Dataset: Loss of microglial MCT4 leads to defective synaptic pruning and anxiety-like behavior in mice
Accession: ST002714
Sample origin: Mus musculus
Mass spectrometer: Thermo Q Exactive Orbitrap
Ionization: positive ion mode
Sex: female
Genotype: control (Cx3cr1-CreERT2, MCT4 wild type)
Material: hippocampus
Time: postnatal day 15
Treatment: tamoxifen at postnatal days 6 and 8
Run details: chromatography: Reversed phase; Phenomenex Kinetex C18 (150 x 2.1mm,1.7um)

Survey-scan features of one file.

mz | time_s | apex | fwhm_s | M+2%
130.522 | 231 | 1.2e6 | 9 | -
84.057 | 231 | 1.1e6 | 5 | -
198.017 | 231 | 8.0e5 | 8 | -
178.991 | 231 | 7.1e5 | 9 | -
88.509 | 231 | 1.8e6 | 4 | -
83.060 | 232 | 1.5e8 | 2 | -
91.006 | 232 | 2.5e6 | 4 | -
112.520 | 232 | 6.8e5 | 7 | -
223.988 | 232 | 1.9e6 | 15 | -
90.008 | 232 | 9.8e5 | 5 | -
173.030 | 232 | 7.4e5 | 11 | -
102.536 | 233 | 6.2e6 | 12 | -
102.533 | 233 | 8.2e5 | 14 | -
111.519 | 233 | 2.4e7 | 1 | -
68.993 | 233 | 1.2e6 | 4 | -
109.524 | 233 | 8.5e5 | 5 | -
90.507 | 233 | 9.8e5 | 3 | -
89.507 | 234 | 1.6e7 | 2 | -
81.521 | 234 | 7.2e6 | 7 | -
76.039 | 234 | 2.4e6 | 4 | -
83.060 | 234 | 1.4e8 | 3 | -
199.029 | 234 | 2.3e6 | 13 | -
130.008 | 234 | 1.1e6 | 4 | -
110.017 | 235 | 8.8e5 | 5 | -
171.035 | 235 | 1.7e6 | 15 | -
145.035 | 235 | 8.4e5 | 16 | -
111.519 | 235 | 2.2e7 | 3 | -
76.039 | 235 | 2.5e6 | 2 | -
110.017 | 235 | 1.1e6 | 2 | -
83.060 | 236 | 1.1e8 | 5 | -
111.519 | 237 | 1.6e7 | 1 | -
76.039 | 237 | 2.6e6 | 3 | -
89.507 | 237 | 1.2e7 | 2 | -
98.512 | 237 | 9.1e6 | 10 | -
91.006 | 237 | 1.3e6 | 7 | -
158.003 | 238 | 2.4e6 | 24 | -
68.993 | 238 | 6.8e5 | 8 | -
88.509 | 238 | 6.2e5 | 3 | -
83.058 | 239 | 8.3e5 | 6 | -
90.507 | 239 | 7.3e5 | 2 | -
110.016 | 239 | 6.0e5 | 5 | -
111.519 | 239 | 1.5e7 | 8 | -
81.521 | 241 | 4.8e6 | 2 | -
143.040 | 241 | 4.1e6 | 21 | -
130.008 | 241 | 1.2e6 | 20 | -
185.115 | 242 | 6.8e5 | 21 | -
89.507 | 244 | 6.6e6 | 1 | -
102.034 | 244 | 3.9e7 | 6 | -
83.063 | 247 | 8.1e5 | 4 | -
90.526 | 247 | 4.5e6 | 10 | -
227.983 | 247 | 2.1e6 | 11 | -
199.988 | 248 | 9.9e6 | 13 | -
137.988 | 248 | 5.1e6 | 14 | -
169.978 | 248 | 3.7e6 | 12 | -
128.951 | 248 | 3.3e6 | 6 | -
214.004 | 248 | 9.0e5 | 13 | -
197.993 | 248 | 5.6e5 | 11 | -
90.526 | 249 | 4.7e6 | 2 | -
83.060 | 249 | 5.4e7 | 6 | -
171.993 | 250 | 4.7e6 | 15 | -
128.951 | 250 | 3.6e6 | 6 | -
186.956 | 250 | 2.9e6 | 21 | -
111.984 | 250 | 1.5e6 | 15 | -
102.034 | 250 | 2.8e7 | 9 | -
90.526 | 251 | 5.2e6 | 3 | -
98.512 | 252 | 8.1e6 | 7 | -
158.962 | 252 | 7.2e6 | 29 | -
89.507 | 252 | 3.9e6 | 7 | -
236.939 | 252 | 6.7e5 | 21 | -
90.526 | 254 | 6.5e6 | 4 | -
98.512 | 255 | 8.6e6 | 2 | -
98.512 | 256 | 9.7e6 | 3 | -
90.526 | 259 | 7.0e6 | 4 | -
90.526 | 261 | 7.5e6 | 1 | -
102.034 | 261 | 1.3e7 | 2 | -
89.507 | 261 | 2.2e6 | 3 | -
98.512 | 263 | 1.1e7 | 4 | -
90.526 | 263 | 7.9e6 | 5 | -
81.521 | 263 | 1.9e6 | 6 | -
110.020 | 265 | 1.1e7 | 27 | -
83.060 | 265 | 6.9e6 | 2 | -
154.990 | 267 | 1.1e7 | 26 | -
102.034 | 267 | 8.2e6 | 2 | -
98.512 | 267 | 1.0e7 | 2 | -
83.060 | 267 | 6.7e6 | 2 | -
102.034 | 268 | 8.5e6 | 3 | -
98.512 | 269 | 1.1e7 | 4 | -
110.522 | 270 | 7.0e5 | 7 | -
89.507 | 270 | 1.6e6 | 3 | -
113.964 | 270 | 1.0e7 | 6 | -
102.034 | 270 | 7.7e6 | 4 | -
81.521 | 270 | 1.5e6 | 4 | -
90.526 | 271 | 7.8e6 | 12 | -
70.013 | 272 | 8.3e5 | 18 | -
102.034 | 275 | 5.7e6 | 1 | -
102.034 | 276 | 5.9e6 | 4 | -
81.521 | 276 | 1.3e6 | 3 | -
110.522 | 276 | 5.9e5 | 5 | -
90.526 | 279 | 7.4e6 | 3 | -
81.521 | 279 | 1.2e6 | 3 | -
